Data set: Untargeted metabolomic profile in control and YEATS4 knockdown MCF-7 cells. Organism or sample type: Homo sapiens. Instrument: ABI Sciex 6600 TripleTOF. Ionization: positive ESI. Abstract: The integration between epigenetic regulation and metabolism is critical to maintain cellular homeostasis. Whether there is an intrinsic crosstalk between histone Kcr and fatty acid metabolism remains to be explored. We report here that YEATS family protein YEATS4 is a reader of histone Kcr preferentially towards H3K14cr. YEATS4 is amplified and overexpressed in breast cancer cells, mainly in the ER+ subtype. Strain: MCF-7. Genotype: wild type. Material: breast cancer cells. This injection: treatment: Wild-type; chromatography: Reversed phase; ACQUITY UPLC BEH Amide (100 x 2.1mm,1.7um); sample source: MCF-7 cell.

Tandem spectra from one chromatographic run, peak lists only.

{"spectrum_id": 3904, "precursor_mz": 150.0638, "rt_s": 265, "ions": {"104.058": 2,"102.057": 3,"87.028": 6,"84.046": 2,"74.025": 9,"61.012": 100,"56.051": 75,"44.980": 2}}

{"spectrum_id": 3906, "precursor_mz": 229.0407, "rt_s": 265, "ions": {"146.924": 24,"142.002": 54,"103.926": 39,"98.982": 12,"94.003": 18,"86.965": 12,"86.101": 24,"83.980": 12,"81.998": 92,"79.986": 12,"71.953": 12,"70.067": 18,"56.965": 100,"54.988": 12}}

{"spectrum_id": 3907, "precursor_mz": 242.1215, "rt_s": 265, "ions": {"141.049": 7,"124.090": 7,"119.898": 3,"111.002": 5,"101.011": 3,"99.981": 26,"98.979": 100,"86.097": 3,"83.000": 3,"81.999": 3,"79.983": 3,"71.951": 3,"56.965": 3,"54.984": 5}}

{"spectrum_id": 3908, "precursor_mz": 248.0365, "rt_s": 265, "ions": {"188.016": 26,"142.006": 33,"120.086": 20,"118.947": 26,"115.989": 15,"112.010": 20,"103.926": 43,"102.952": 26,"98.979": 85,"93.997": 15,"86.960": 15,"83.000": 15,"81.997": 100,"56.965": 58}}

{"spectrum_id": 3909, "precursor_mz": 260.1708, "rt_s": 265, "ions": {"147.083": 2,"130.055": 4,"98.977": 100,"86.100": 5}}

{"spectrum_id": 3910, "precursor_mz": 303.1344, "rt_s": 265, "ions": {"261.966": 18,"261.073": 18,"260.129": 18,"243.058": 36,"197.048": 18,"172.032": 18,"154.075": 18,"110.076": 18,"104.056": 9,"99.982": 9,"98.979": 100,"93.004": 9,"86.099": 18,"66.976": 9}}

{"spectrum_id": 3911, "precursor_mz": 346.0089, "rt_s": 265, "ions": {"346.013": 25,"286.052": 15,"270.975": 20,"244.951": 15,"215.102": 10,"214.960": 100,"213.980": 10,"207.989": 10,"200.976": 10,"196.948": 10,"188.009": 10,"156.974": 10,"146.923": 15,"98.989": 33}}

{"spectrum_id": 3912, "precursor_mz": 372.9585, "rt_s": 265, "ions": {"332.030": 45,"313.071": 30,"270.059": 30,"256.983": 45,"244.034": 45,"214.964": 100,"206.026": 30,"156.960": 15,"154.938": 15,"128.866": 15,"114.943": 15,"98.977": 30,"84.069": 15,"78.958": 15}}

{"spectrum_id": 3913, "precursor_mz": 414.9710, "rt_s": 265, "ions": {"314.057": 9,"312.087": 6,"289.014": 6,"270.064": 9,"256.981": 100,"228.044": 6,"214.950": 6,"194.018": 3,"174.974": 3,"151.086": 3,"150.057": 3,"98.979": 6,"78.043": 3,"70.068": 6}}

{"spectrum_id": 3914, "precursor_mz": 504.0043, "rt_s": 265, "ions": {"504.010": 35,"362.033": 35,"345.997": 87,"291.871": 35,"274.987": 52,"271.037": 17,"270.924": 17,"270.055": 17,"256.977": 100,"219.155": 17,"215.760": 17,"206.882": 17,"86.097": 35,"81.948": 17}}

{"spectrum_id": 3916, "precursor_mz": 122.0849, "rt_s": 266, "ions": {"107.051": 20,"79.052": 20,"74.059": 40,"72.059": 20,"70.058": 20,"69.038": 20,"68.051": 40,"57.035": 100,"56.050": 80,"52.013": 17,"45.036": 17,"44.061": 17,"42.047": 20,"41.041": 40}}

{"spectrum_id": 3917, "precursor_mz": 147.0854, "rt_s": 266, "ions": {"119.896": 28,"102.934": 56,"87.906": 28,"87.065": 42,"86.064": 28,"84.083": 100,"67.059": 14,"65.043": 14,"64.928": 56,"56.054": 28,"46.029": 14,"45.035": 14,"43.005": 14,"41.040": 28}}

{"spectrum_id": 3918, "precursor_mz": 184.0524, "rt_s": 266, "ions": {"125.003": 3,"124.028": 5,"111.008": 41,"101.954": 6,"101.011": 32,"98.982": 2,"86.096": 2,"84.999": 3,"83.000": 100,"71.951": 2,"70.063": 2,"43.054": 2}}

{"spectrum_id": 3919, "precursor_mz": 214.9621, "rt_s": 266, "ions": {"172.948": 6,"154.933": 35,"142.957": 9,"116.074": 6,"112.924": 18,"111.007": 22,"101.010": 9,"98.977": 100,"83.000": 15,"72.083": 6,"70.068": 9,"69.070": 3,"56.972": 3,"54.984": 3}}

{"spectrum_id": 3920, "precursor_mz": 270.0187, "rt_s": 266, "ions": {"188.013": 61,"170.056": 16,"146.926": 16,"142.011": 26,"140.974": 16,"118.952": 34,"112.007": 16,"103.927": 21,"102.958": 26,"100.939": 16,"98.979": 16,"94.003": 16,"81.998": 100,"56.967": 45}}

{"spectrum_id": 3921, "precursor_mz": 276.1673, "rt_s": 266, "ions": {"216.103": 10,"173.134": 20,"170.093": 15,"118.946": 5,"112.007": 5,"108.941": 5,"98.977": 15,"87.055": 15,"86.099": 100,"85.028": 15,"81.994": 5,"71.959": 5,"60.047": 20,"56.968": 10}}

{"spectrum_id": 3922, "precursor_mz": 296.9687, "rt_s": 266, "ions": {"232.977": 11,"214.962": 100,"196.946": 45,"192.056": 11,"174.053": 11,"172.948": 11,"165.041": 5,"154.935": 21,"150.031": 5,"137.090": 5,"120.089": 11,"112.927": 11,"98.979": 16,"86.097": 5}}

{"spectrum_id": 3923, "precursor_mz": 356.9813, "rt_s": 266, "ions": {"321.094": 67,"295.025": 67,"257.985": 67,"256.974": 67,"253.969": 67,"214.956": 100,"196.948": 100,"192.009": 33,"186.950": 33,"172.951": 33,"154.945": 33,"120.083": 33,"98.982": 33,"40.945": 33}}

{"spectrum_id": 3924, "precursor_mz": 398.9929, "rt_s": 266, "ions": {"304.053": 13,"286.047": 36,"274.982": 13,"268.033": 13,"260.156": 13,"256.974": 100,"250.111": 13,"214.962": 13,"184.950": 13,"180.986": 13,"154.937": 13,"111.045": 6,"98.977": 13,"70.063": 6}}

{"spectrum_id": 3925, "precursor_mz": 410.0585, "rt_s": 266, "ions": {"399.117": 3,"369.097": 3,"346.065": 8,"328.052": 100,"256.974": 7,"252.062": 15,"214.960": 14,"149.031": 3,"132.106": 5,"74.934": 3}}

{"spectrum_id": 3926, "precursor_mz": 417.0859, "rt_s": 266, "ions": {"417.081": 100,"410.073": 26,"369.089": 26,"357.140": 39,"346.065": 26,"328.047": 52,"301.144": 26,"286.040": 39,"258.983": 26,"214.962": 39,"104.915": 13,"92.880": 13,"86.101": 13,"71.088": 26}}

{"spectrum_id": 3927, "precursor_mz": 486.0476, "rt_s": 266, "ions": {"486.053": 28,"417.087": 17,"384.959": 11,"328.052": 100,"322.102": 6,"312.947": 6,"311.003": 6,"285.983": 6,"282.923": 6,"256.983": 11,"228.915": 6,"214.964": 11,"197.131": 6,"182.082": 6}}

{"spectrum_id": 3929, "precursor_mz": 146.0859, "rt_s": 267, "ions": {"87.047": 6,"86.062": 100,"69.035": 10,"45.036": 4,"44.015": 3,"43.019": 10}}

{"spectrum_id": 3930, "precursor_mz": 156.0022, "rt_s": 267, "ions": {"132.964": 17,"119.076": 33,"118.067": 33,"110.073": 100,"93.046": 41,"86.065": 46,"85.078": 17,"83.064": 57,"82.055": 41,"72.940": 17,"72.084": 17,"69.073": 17,"65.971": 17,"56.968": 17}}

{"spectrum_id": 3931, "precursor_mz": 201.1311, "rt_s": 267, "ions": {"155.049": 19,"128.967": 9,"120.078": 23,"119.076": 12,"111.010": 9,"101.950": 6,"101.008": 6,"99.982": 39,"98.979": 100,"92.057": 6,"83.003": 12,"71.952": 9,"59.935": 6,"54.984": 9}}

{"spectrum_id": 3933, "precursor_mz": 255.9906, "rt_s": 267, "ions": {"215.100": 35,"214.960": 44,"196.952": 35,"172.944": 26,"170.056": 26,"169.094": 18,"154.937": 58,"153.036": 18,"139.986": 18,"114.952": 18,"98.980": 100,"86.096": 18,"85.030": 26,"56.965": 18}}

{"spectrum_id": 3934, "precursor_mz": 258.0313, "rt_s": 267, "ions": {"154.938": 5,"99.981": 5,"98.977": 100}}

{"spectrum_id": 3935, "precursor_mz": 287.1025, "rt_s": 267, "ions": {"227.077": 40,"214.958": 40,"204.036": 40,"188.009": 60,"182.965": 40,"156.002": 60,"154.938": 80,"141.987": 40,"124.010": 100,"112.007": 40,"98.983": 80,"82.003": 40,"70.069": 20,"56.964": 60}}

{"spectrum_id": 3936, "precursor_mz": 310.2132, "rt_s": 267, "ions": {"310.213": 60,"236.134": 40,"228.012": 40,"190.007": 40,"189.062": 40,"184.010": 40,"183.028": 40,"180.072": 100,"170.053": 80,"98.977": 40,"86.103": 20,"70.029": 20,"57.069": 20,"44.072": 20}}

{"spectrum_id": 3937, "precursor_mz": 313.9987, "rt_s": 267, "ions": {"254.944": 50,"214.960": 50,"213.058": 50,"200.982": 100,"125.967": 25,"123.115": 25,"116.065": 25,"112.009": 25,"108.996": 25,"98.976": 75,"97.994": 50,"80.997": 25,"63.067": 25,"56.964": 25}}

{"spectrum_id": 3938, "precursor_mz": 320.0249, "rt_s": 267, "ions": {"260.047": 50,"214.975": 50,"207.038": 50,"189.022": 50,"154.942": 50,"144.022": 50,"142.002": 50,"114.061": 100,"98.983": 25,"86.096": 75,"74.933": 25,"72.084": 25,"56.965": 50,"44.052": 25}}

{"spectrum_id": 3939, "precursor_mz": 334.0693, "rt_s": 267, "ions": {"328.049": 36,"219.084": 18,"214.964": 55,"214.787": 18,"210.047": 18,"205.049": 18,"188.009": 18,"176.072": 100,"166.019": 18,"147.083": 36,"136.945": 18,"130.056": 36,"98.979": 18,"44.052": 18}}

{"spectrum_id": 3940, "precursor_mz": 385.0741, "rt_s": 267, "ions": {"299.997": 67,"286.045": 100,"242.997": 33,"241.016": 33,"239.966": 33,"228.966": 33,"220.121": 33,"214.956": 33,"213.054": 33,"195.969": 33,"176.074": 33,"165.992": 33,"98.977": 33,"92.947": 33}}

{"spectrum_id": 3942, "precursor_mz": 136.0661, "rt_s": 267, "ions": {"136.067": 36,"119.039": 100,"109.056": 7,"94.042": 7,"92.032": 10,"82.041": 3,"80.055": 3,"78.092": 3,"77.016": 3,"75.949": 3,"67.029": 10,"65.042": 7,"55.034": 7,"46.043": 3}}

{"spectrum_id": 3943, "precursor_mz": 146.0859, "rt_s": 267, "ions": {"87.048": 5,"86.062": 100,"72.081": 2,"69.035": 10,"45.034": 8,"44.013": 3,"43.019": 11,"41.039": 2}}

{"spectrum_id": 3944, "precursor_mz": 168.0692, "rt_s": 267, "ions": {"122.098": 54,"121.087": 27,"120.086": 67,"105.064": 40,"103.059": 40,"86.061": 100,"84.999": 40,"81.045": 13,"80.057": 13,"79.050": 13,"77.038": 13,"69.041": 13,"67.923": 13,"42.042": 13}}

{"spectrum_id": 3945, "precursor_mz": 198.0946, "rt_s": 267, "ions": {"156.079": 2,"138.069": 62,"120.058": 2,"110.074": 6,"98.977": 100,"96.058": 63,"71.954": 5,"54.984": 7}}

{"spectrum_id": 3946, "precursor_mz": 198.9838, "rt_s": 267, "ions": {"144.958": 12,"139.075": 38,"138.073": 20,"126.970": 26,"116.951": 16,"99.984": 20,"98.977": 100,"97.060": 26,"96.059": 64,"83.000": 20,"71.953": 16,"57.935": 12,"57.074": 8,"54.986": 8}}

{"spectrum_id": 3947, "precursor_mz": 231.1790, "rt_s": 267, "ions": {"231.178": 26,"214.001": 17,"185.175": 44,"111.056": 9,"109.017": 9,"105.920": 9,"99.982": 26,"98.977": 100,"96.948": 9,"71.957": 17,"60.084": 9,"58.069": 9,"56.972": 9,"54.988": 9}}

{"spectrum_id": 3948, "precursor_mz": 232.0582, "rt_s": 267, "ions": {"154.044": 4,"139.025": 6,"126.044": 4,"113.009": 4,"112.028": 4,"111.004": 4,"104.055": 6,"100.974": 6,"98.977": 6,"85.031": 100,"83.001": 4,"71.049": 4,"60.082": 4,"56.966": 4}}

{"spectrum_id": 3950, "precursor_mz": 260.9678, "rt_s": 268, "ions": {"260.966": 11,"158.929": 11,"130.051": 16,"104.056": 5,"102.971": 21,"101.011": 5,"99.984": 16,"98.977": 100,"86.094": 5,"85.033": 11,"83.000": 11,"79.041": 5,"70.072": 5,"54.987": 5}}

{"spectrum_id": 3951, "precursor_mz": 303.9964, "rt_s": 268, "ions": {"202.941": 100,"173.073": 100,"154.935": 100,"140.041": 50,"130.939": 50,"113.066": 100,"104.997": 50,"99.982": 50,"98.975": 100,"95.049": 50,"86.101": 100,"82.942": 50,"69.074": 50,"66.999": 50}}

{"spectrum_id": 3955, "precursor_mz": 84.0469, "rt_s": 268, "ions": {"84.048": 50,"69.990": 21,"69.096": 21,"67.992": 21,"67.045": 21,"60.996": 21,"56.969": 21,"56.052": 50,"53.009": 21,"48.077": 21,"43.021": 25,"42.037": 100,"41.041": 50,"40.012": 21}}

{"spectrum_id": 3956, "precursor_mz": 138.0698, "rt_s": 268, "ions": {"110.057": 20,"96.055": 60,"95.052": 20,"94.067": 80,"93.055": 40,"92.052": 100,"79.032": 20,"78.036": 40,"67.040": 20,"66.029": 20,"65.042": 40,"56.052": 20,"55.056": 40,"41.042": 17}}

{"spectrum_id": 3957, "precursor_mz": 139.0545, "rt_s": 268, "ions": {"121.044": 35,"97.039": 4,"95.064": 22,"93.047": 100,"79.941": 4,"68.052": 8,"66.036": 16,"56.966": 52}}

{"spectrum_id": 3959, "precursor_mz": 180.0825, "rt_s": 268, "ions": {"138.071": 27,"137.095": 14,"121.058": 14,"110.070": 14,"97.027": 14,"96.056": 96,"72.084": 14,"70.044": 14,"69.034": 14,"58.986": 14,"57.068": 14,"56.965": 100,"45.035": 27,"40.927": 14}}

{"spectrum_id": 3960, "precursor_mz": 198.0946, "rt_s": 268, "ions": {"156.079": 3,"138.071": 100,"120.058": 2,"110.073": 7,"98.977": 33,"96.059": 92,"69.046": 2,"54.987": 2}}

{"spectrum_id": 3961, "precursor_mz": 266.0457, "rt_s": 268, "ions": {"225.021": 15,"138.073": 100,"136.069": 10,"122.076": 5,"120.063": 5,"116.986": 5,"110.074": 10,"108.030": 5,"101.065": 5,"98.977": 64,"96.056": 84,"69.052": 5,"67.984": 5,"56.966": 5}}

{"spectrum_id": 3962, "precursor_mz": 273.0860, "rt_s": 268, "ions": {"254.942": 40,"178.049": 40,"170.055": 40,"169.094": 40,"160.085": 40,"158.091": 40,"154.938": 40,"141.989": 60,"100.976": 40,"98.977": 100,"97.994": 80,"83.998": 20,"75.024": 20,"56.967": 20}}

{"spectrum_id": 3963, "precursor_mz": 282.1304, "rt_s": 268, "ions": {"270.073": 3,"254.944": 3,"240.999": 15,"198.981": 3,"162.952": 3,"152.029": 3,"150.081": 100,"124.009": 6,"98.979": 56,"86.097": 3,"71.954": 4}}

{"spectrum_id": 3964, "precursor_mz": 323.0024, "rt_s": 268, "ions": {"282.236": 4,"259.013": 10,"240.990": 100,"205.041": 4,"198.985": 4,"154.048": 2,"150.079": 10,"149.094": 2,"131.052": 2,"116.987": 2,"104.990": 2,"98.980": 56,"82.999": 2,"71.928": 2}}

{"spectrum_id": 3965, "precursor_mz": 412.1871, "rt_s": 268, "ions": {"371.063": 15,"330.069": 15,"286.038": 100,"269.123": 15,"252.062": 15,"240.995": 38,"213.095": 15,"165.056": 8,"151.088": 8,"136.082": 8,"132.104": 15,"116.076": 8,"98.975": 15,"60.048": 8}}

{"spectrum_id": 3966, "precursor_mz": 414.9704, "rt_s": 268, "ions": {"333.147": 5,"314.087": 5,"312.075": 12,"311.043": 5,"286.042": 7,"274.980": 7,"270.060": 10,"267.040": 5,"256.972": 100,"215.967": 5,"214.964": 10,"197.137": 5,"98.977": 12,"70.068": 2}}

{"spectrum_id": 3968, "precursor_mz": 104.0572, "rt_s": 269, "ions": {"60.084": 100,"59.075": 7,"58.068": 63,"45.036": 37,"44.051": 30,"43.019": 4}}

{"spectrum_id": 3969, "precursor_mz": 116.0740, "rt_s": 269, "ions": {"104.947": 9,"104.109": 44,"70.066": 58,"60.081": 99,"59.073": 18,"58.065": 100,"53.046": 8,"48.990": 8,"48.076": 8,"46.023": 8,"45.035": 18,"44.049": 18,"43.024": 8,"42.040": 8}}

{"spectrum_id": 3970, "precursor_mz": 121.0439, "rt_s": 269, "ions": {"106.051": 33,"104.060": 100,"94.061": 33,"92.059": 33,"91.062": 33,"81.046": 100,"78.046": 67,"77.042": 33,"60.077": 33,"59.074": 67,"54.011": 33,"52.018": 33,"43.058": 67,"41.045": 33}}

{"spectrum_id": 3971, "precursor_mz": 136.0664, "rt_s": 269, "ions": {"136.065": 31,"119.039": 100,"109.023": 6,"92.025": 23,"91.056": 9,"90.121": 3,"78.037": 3,"77.012": 3,"67.032": 12,"65.039": 6,"56.050": 3,"55.032": 3,"45.047": 3,"44.052": 3}}

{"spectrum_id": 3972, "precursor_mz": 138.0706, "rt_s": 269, "ions": {"136.068": 11,"121.050": 11,"120.047": 11,"119.044": 22,"110.067": 11,"96.057": 100,"94.069": 43,"92.051": 54,"78.983": 11,"78.041": 11,"69.049": 11,"65.037": 11,"55.995": 11,"43.028": 9}}

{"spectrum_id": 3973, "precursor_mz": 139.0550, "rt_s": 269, "ions": {"139.052": 4,"121.042": 30,"95.061": 9,"94.056": 3,"93.046": 100,"68.052": 9,"66.035": 16,"56.965": 37,"41.040": 3}}

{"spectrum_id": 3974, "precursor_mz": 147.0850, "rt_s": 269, "ions": {"121.036": 26,"119.870": 13,"119.094": 13,"102.934": 13,"93.047": 38,"91.061": 13,"87.912": 13,"87.069": 26,"84.083": 90,"73.085": 13,"66.038": 13,"64.926": 100,"56.965": 26,"56.052": 13}}
